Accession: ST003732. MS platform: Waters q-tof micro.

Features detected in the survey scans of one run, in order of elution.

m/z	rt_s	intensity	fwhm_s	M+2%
960.812	502	3.2e3	2	-
860.803	502	2.6e3	3	-
859.713	503	3.0e3	3	-
911.824	503	2.3e3	5	-
931.751	503	2.0e3	3	-
907.766	503	4.2e3	1	-
942.841	503	2.7e3	8	-
937.843	503	2.0e3	7	-
910.811	503	3.4e3	2	-
915.779	503	3.0e3	5	-
839.776	503	2.7e3	2	-
914.840	503	1.8e3	3	-
867.782	504	3.4e3	3	-
869.797	504	1.5e3	1	-
917.801	504	5.9e3	2	-
933.772	504	5.2e3	3	-
884.759	504	1.5e3	2	-
953.877	504	1.5e3	2	-
913.838	504	4.6e3	4	-
862.823	504	3.9e3	3	-
857.735	504	2.8e3	1	-
953.862	504	1.4e3	3	-
841.763	505	3.6e3	2	-
914.870	505	2.8e3	1	-
902.804	505	1.4e3	1	-
912.834	505	6.1e3	3	-
836.807	505	5.9e3	3	32
891.795	505	4.5e3	2	-
186.222	505	1.7e3	29	-
940.861	505	1.7e3	6	-
858.744	505	1.4e3	2	-
971.873	505	7.0e3	5	-
933.854	505	5.0e3	1	-
907.747	505	2.5e3	2	-
916.840	505	2.5e3	3	-
842.758	505	1.9e3	2	-
959.876	505	3.0e3	5	-
927.841	505	1.8e3	2	-
914.846	505	1.7e3	1	-
971.878	506	7.4e3	2	26
961.817	506	3.8e3	3	-
938.840	506	2.1e3	2	-
708.506	506	1.5e3	8	-
886.819	506	6.2e3	3	-
891.780	506	3.2e3	1	-
370.356	506	1.4e3	3	-
848.804	506	1.5e3	4	-
977.787	506	3.3e3	8	-
997.884	506	1.6e3	3	-
822.785	507	1.4e3	2	-
957.866	507	7.8e3	7	-
978.790	507	2.4e3	3	-
943.829	507	1.7e3	2	-
939.847	507	1.6e3	7	-
956.863	508	1.0e4	7	-
982.879	508	4.8e3	8	-
984.885	508	2.2e3	4	-
605.550	508	1.6e3	4	-
708.502	508	1.4e3	5	-
954.862	508	1.4e3	1	-
722.503	508	1.3e3	2	-
912.835	508	4.7e3	2	-
861.808	508	2.0e3	2	-
988.834	508	1.5e3	4	-
908.859	509	5.0e3	3	-
983.881	509	3.6e3	7	-
579.533	509	3.1e3	3	-
860.800	509	2.2e3	2	-
960.825	509	1.6e3	2	-
708.513	509	1.4e3	2	-
551.503	509	1.8e3	3	-
987.834	510	1.9e3	2	-
834.789	510	1.4e3	2	-
886.829	510	1.6e3	2	-
962.825	510	2.5e3	8	-
987.824	510	1.5e3	1	-
978.797	511	1.8e3	5	-
965.795	511	1.4e3	4	-
589.559	511	3.1e3	3	-
944.862	512	2.5e3	4	-
722.517	512	1.7e3	4	-
589.553	512	3.2e3	3	-
889.837	512	2.7e3	5	-
907.833	512	1.4e3	2	-
1003.814	512	1.3e3	2	-
924.803	512	1.7e3	5	-
885.764	512	3.0e3	2	-
939.774	512	2.3e3	2	-
944.878	512	2.3e3	3	-
971.872	512	1.9e3	2	-
903.849	513	4.6e3	3	-
894.826	513	3.6e3	3	-
923.804	513	3.5e3	4	25
845.792	513	3.2e3	2	19
890.847	513	2.9e3	5	-
918.847	513	7.3e3	4	-
326.377	513	1.6e3	7	-
940.771	513	1.4e3	2	-
960.810	513	1.3e3	3	-
858.743	513	9.5e3	4	-
